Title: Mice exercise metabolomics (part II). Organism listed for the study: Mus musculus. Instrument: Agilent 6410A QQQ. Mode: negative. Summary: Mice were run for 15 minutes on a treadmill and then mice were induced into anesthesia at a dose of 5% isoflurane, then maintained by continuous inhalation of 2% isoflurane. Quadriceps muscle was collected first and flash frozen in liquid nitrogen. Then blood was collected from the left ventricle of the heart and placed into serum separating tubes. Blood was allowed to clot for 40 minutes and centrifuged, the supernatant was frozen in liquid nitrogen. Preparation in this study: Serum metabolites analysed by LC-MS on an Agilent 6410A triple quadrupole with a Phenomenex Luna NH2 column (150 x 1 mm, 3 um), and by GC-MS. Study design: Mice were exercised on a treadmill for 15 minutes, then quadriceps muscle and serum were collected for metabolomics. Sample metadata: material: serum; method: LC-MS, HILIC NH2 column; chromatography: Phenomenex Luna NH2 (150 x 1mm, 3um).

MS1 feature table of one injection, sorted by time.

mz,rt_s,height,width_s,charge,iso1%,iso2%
173.959,321,6.9e2,47,-,-,-
334.148,322,7.2e2,39,-,-,-
280.984,323,1.2e3,57,-,-,-
330.079,323,9.6e2,8,-,-,-
288.910,324,1.8e3,167,-,-,-
209.935,325,1.3e3,73,-,-,-
330.976,326,1.2e3,38,-,-,-
257.928,326,8.5e2,5,-,-,-
313.909,326,7.6e2,54,-,-,-
444.983,327,7.6e2,17,-,-,-
275.107,327,6.9e2,19,-,-,-
329.096,328,1.0e3,18,-,-,-
315.256,329,9.4e2,17,-,-,-
259.923,329,8.7e2,52,-,-,-
325.022,330,1.7e3,86,-,-,-
271.160,330,1.1e3,17,-,-,-
435.083,330,7.7e2,110,-,-,-
394.976,331,1.0e3,39,-,-,-
233.926,331,8.7e2,44,-,-,-
351.231,331,7.9e2,27,-,-,-
352.854,331,7.3e2,22,-,-,-
257.926,333,9.0e2,29,-,-,-
293.176,333,7.0e2,18,-,-,-
315.253,334,1.0e3,17,-,-,-
311.911,334,7.5e2,14,-,-,-
794.952,334,7.4e2,22,-,-,-
331.101,335,7.7e2,15,-,-,-
211.062,335,6.8e2,8,-,-,-
162.840,336,1.2e3,82,-,-,-
209.068,336,1.1e3,33,-,-,-
185.154,336,7.8e2,37,-,-,-
744.957,336,6.9e2,14,-,-,-
136.937,337,8.7e2,53,-,-,-
430.973,338,8.5e2,11,-,-,-
316.061,338,7.9e2,10,-,-,-
417.074,340,1.5e3,120,-,-,-
227.201,340,1.5e3,12,-,-,-
211.065,340,7.7e2,31,-,-,-
286.103,341,7.6e2,8,-,-,-
164.838,342,6.9e2,58,-,-,-
265.149,343,8.0e2,35,-,-,-
276.050,343,7.7e2,13,-,-,-
444.979,343,7.6e2,7,-,-,-
250.043,344,8.2e2,31,-,-,-
347.089,344,7.0e2,57,-,-,-
271.086,345,1.2e3,81,-,-,-
233.923,345,7.3e2,5,-,-,-
234.923,346,9.5e2,44,-,-,-
177.045,346,8.6e2,8,-,-,-
288.912,347,1.4e3,12,-,-,-
199.172,347,1.3e3,18,-,-,-
332.916,347,1.2e3,57,-,-,-
356.996,347,7.8e2,63,-,-,-
208.071,348,1.7e3,14,-,-,-
314.907,348,1.2e3,137,-,-,-
177.040,348,9.1e2,15,-,-,-
271.157,348,9.1e2,18,-,-,-
274.054,349,1.9e3,128,-,-,-
330.080,349,8.5e2,21,-,-,-
227.204,350,1.4e3,25,-,-,-
388.820,350,6.9e2,21,-,-,-
314.903,351,8.5e2,13,-,-,-
158.128,351,7.2e2,37,-,-,-
331.097,353,6.9e2,6,-,-,-
276.935,353,6.8e2,16,-,-,-
136.937,354,9.8e2,48,-,-,-
694.960,355,8.0e2,12,-,-,-
241.217,357,9.2e2,18,-,-,-
257.923,357,7.7e2,9,-,-,-
494.969,358,9.2e2,15,-,-,-
345.090,361,1.5e3,99,-,-,-
234.005,361,9.3e2,137,-,-,-
198.955,361,7.1e2,40,-,-,-
262.062,362,9.1e2,71,-,-,-
209.069,362,9.0e2,39,-,-,-
250.043,363,9.7e2,14,-,-,-
241.222,365,8.3e2,13,-,-,-
199.174,367,1.4e3,11,-,-,-
227.205,367,1.1e3,17,-,-,-
339.038,367,1.1e3,8,-,-,-
162.841,367,1.0e3,54,-,-,-
312.909,369,2.2e3,177,-,-,-
263.056,370,1.9e3,90,-,-,-
326.032,370,1.1e3,42,-,-,-
271.157,371,9.9e2,13,-,-,-
265.148,371,8.6e2,54,-,-,-
276.051,371,7.1e2,14,-,-,-
194.988,372,7.4e2,7,-,-,-
271.160,373,1.0e3,34,-,-,-
855.979,374,7.2e2,26,-,-,-
329.094,375,1.2e3,56,-,-,-
250.040,377,9.1e2,14,-,-,-
280.985,378,1.1e3,11,-,-,-
233.926,378,9.1e2,28,-,-,-
284.268,379,9.2e2,54,-,-,-
380.977,379,8.3e2,42,-,-,-
244.986,379,7.2e2,9,-,-,-
806.990,382,8.7e2,100,-,-,-
208.073,383,2.1e3,153,-,-,-
194.989,383,6.9e2,17,-,-,-
